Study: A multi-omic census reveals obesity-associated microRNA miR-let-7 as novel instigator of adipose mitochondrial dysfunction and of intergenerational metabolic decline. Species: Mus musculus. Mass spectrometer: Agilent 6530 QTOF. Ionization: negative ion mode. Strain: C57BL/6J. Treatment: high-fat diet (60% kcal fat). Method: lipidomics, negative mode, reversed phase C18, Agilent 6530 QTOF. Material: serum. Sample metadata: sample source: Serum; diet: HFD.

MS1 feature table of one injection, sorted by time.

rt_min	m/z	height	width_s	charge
6.76	700.595	2.0e3	6	1
6.76	179.057	2.0e3	61	-
6.76	335.033	1.7e3	5	-
6.76	862.653	3.0e3	7	1
6.76	341.111	2.6e3	91	-
6.77	374.993	1.9e3	56	-
6.77	889.676	1.5e3	10	-
6.78	912.663	1.4e3	14	-
6.78	673.575	1.4e3	8	1
6.78	447.034	1.1e3	24	-
6.78	139.006	1.1e3	7	-
6.78	867.660	1.1e3	5	-
6.79	666.602	2.1e3	11	-
6.80	309.178	2.1e3	2	-
6.80	101.002	2.1e3	13	-
6.80	101.019	1.4e3	6	-
6.81	824.661	2.9e3	7	1
6.81	646.553	2.6e3	6	1
6.81	423.142	1.4e3	6	-
6.81	876.657	1.3e3	14	-
6.81	138.023	1.3e3	6	-
6.81	421.157	2.2e3	34	-
6.81	640.583	1.3e3	14	-
6.81	403.008	1.3e3	13	-
6.81	160.061	1.2e3	41	-
6.82	875.667	2.8e3	15	-
6.82	340.126	1.6e3	32	-
6.82	475.210	1.4e3	16	-
6.82	766.573	1.2e3	6	-
6.82	667.605	1.1e3	8	-
6.83	113.072	2.7e3	26	-
6.83	335.034	1.6e3	52	-
6.83	477.391	1.3e3	11	1
6.83	397.227	1.2e3	31	-
6.84	376.101	2.4e3	13	-
6.84	195.995	1.1e3	9	-
6.85	812.578	1.9e3	7	1
6.85	639.573	1.7e3	8	-
6.85	374.997	1.6e3	3	-
6.85	614.528	1.1e3	6	-
6.85	816.586	1.1e3	10	-
6.85	174.002	1.9e3	12	-
6.85	677.582	1.5e3	8	-
6.85	253.032	1.5e3	28	-
6.85	225.010	1.5e3	7	-
6.85	220.999	1.3e3	5	-
6.85	365.031	1.1e3	23	-
6.86	422.136	2.4e3	13	-
6.86	499.171	2.1e3	81	-
6.86	233.030	1.5e3	17	-
6.86	732.581	1.5e3	8	-
6.86	956.665	1.3e3	5	1
6.86	454.118	1.3e3	11	-
6.87	227.203	1.3e3	6	-
6.87	363.251	1.1e3	7	-
6.87	624.571	1.1e3	11	-
6.88	696.606	2.4e3	9	-
6.88	101.002	2.1e3	22	-
6.89	309.173	2.5e3	9	1
6.89	203.030	1.7e3	22	-
6.89	219.005	1.3e3	8	-
6.89	423.146	1.2e3	9	-
6.90	195.087	1.4e3	12	-
6.90	956.678	1.3e3	3	-
6.90	636.591	1.2e3	7	1
6.90	118.970	1.1e3	36	-
6.90	623.572	1.6e3	11	-
6.90	321.004	1.4e3	13	-
6.90	697.612	1.2e3	7	-
6.90	490.283	1.1e3	20	-
6.91	134.047	1.3e3	82	-
6.91	160.977	1.1e3	7	-
6.92	695.538	2.2e3	10	-
6.92	423.142	1.1e3	6	-
6.94	221.000	1.5e3	4	-
6.94	227.200	1.2e3	23	-
6.95	858.660	2.8e3	8	-
6.95	1023.697	1.3e3	9	-
6.95	956.700	1.3e3	9	-
6.95	873.017	1.2e3	8	-
6.96	862.597	2.0e3	5	-
6.96	906.666	1.3e3	13	-
6.97	1006.679	1.8e3	7	1
6.97	664.587	1.3e3	8	-
6.98	941.690	2.9e3	8	-
6.98	910.660	2.6e3	7	1
6.98	882.661	2.3e3	13	1
6.98	983.016	1.3e3	8	-
6.99	900.657	2.5e3	6	-
6.99	940.652	1.7e3	8	-
6.99	946.659	1.5e3	8	1
6.99	862.682	1.1e3	3	-
7.00	219.009	1.2e3	3	-
7.00	914.623	1.1e3	4	-
7.00	841.634	2.4e3	9	-
7.00	277.184	2.0e3	33	-
7.00	850.652	1.8e3	9	-
7.00	403.003	1.3e3	5	-
7.01	883.665	1.4e3	9	-
7.02	138.022	1.2e3	8	-
